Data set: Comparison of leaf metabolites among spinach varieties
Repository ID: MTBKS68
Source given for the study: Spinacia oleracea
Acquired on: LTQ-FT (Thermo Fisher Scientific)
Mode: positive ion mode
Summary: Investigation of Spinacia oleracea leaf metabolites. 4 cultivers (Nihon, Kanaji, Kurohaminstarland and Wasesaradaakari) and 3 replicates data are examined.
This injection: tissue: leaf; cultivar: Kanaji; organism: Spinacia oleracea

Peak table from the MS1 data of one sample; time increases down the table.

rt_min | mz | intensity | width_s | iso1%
56.05 | 579.270 | 8.4e3 | 15 | -
56.05 | 359.751 | 7.5e3 | 38 | -
56.05 | 541.290 | 4.4e3 | 16 | -
56.05 | 307.997 | 3.2e3 | 45 | -
56.08 | 215.848 | 4.1e3 | 15 | -
56.14 | 309.998 | 2.7e4 | 22 | -
56.14 | 381.036 | 2.4e4 | 45 | -
56.14 | 188.019 | 1.5e4 | 31 | -
56.14 | 609.243 | 7.8e3 | 13 | -
56.14 | 378.020 | 7.3e3 | 11 | -
56.14 | 305.143 | 3.6e3 | 11 | -
56.20 | 607.265 | 1.3e4 | 129 | -
56.20 | 269.810 | 7.9e3 | 49 | -
56.20 | 819.417 | 7.2e3 | 34 | -
56.20 | 269.815 | 6.4e3 | 20 | -
56.20 | 1253.538 | 5.2e3 | 13 | -
56.23 | 610.212 | 4.4e3 | 66 | -
56.26 | 189.018 | 1.3e4 | 23 | -
56.26 | 540.933 | 5.6e3 | 22 | -
56.26 | 382.039 | 2.6e3 | 23 | -
56.29 | 309.004 | 5.1e3 | 27 | -
56.32 | 236.184 | 3.6e4 | 11 | -
56.34 | 751.070 | 7.9e3 | 49 | -
56.34 | 539.623 | 7.8e3 | 79 | -
56.34 | 405.460 | 7.7e3 | 31 | -
56.34 | 1080.222 | 6.3e3 | 20 | -
56.38 | 547.934 | 5.4e3 | 16 | -
56.38 | 311.001 | 4.7e3 | 38 | -
56.41 | 1361.762 | 5.0e3 | 11 | -
56.47 | 308.001 | 3.4e4 | 65 | -
56.47 | 309.998 | 2.9e4 | 34 | -
56.47 | 189.018 | 1.5e4 | 18 | -
56.47 | 117.590 | 7.2e3 | 16 | -
56.47 | 811.455 | 4.4e3 | 20 | -
56.50 | 810.435 | 3.3e4 | 23 | -
56.50 | 376.023 | 1.0e4 | 25 | -
56.50 | 547.936 | 7.2e3 | 16 | -
56.50 | 405.201 | 6.1e3 | 22 | -
56.53 | 236.184 | 4.3e4 | 15 | -
56.53 | 554.265 | 5.2e3 | 14 | -
56.53 | 641.272 | 5.1e3 | 18 | -
56.56 | 1101.630 | 2.5e3 | 13 | -
56.59 | 1253.535 | 4.4e3 | 16 | -
56.62 | 269.813 | 7.4e3 | 20 | -
56.62 | 810.315 | 4.4e3 | 18 | -
56.65 | 548.270 | 7.0e3 | 29 | -
56.65 | 378.011 | 2.5e3 | 20 | -
56.68 | 308.001 | 3.5e4 | 11 | -
56.68 | 610.268 | 1.4e4 | 31 | -
56.68 | 304.637 | 9.4e3 | 14 | -
56.74 | 189.019 | 1.3e4 | 9 | -
56.74 | 311.001 | 4.3e3 | 9 | -
56.74 | 405.219 | 3.0e3 | 9 | -
56.80 | 1361.264 | 5.9e3 | 11 | -
56.83 | 377.047 | 5.7e3 | 11 | -
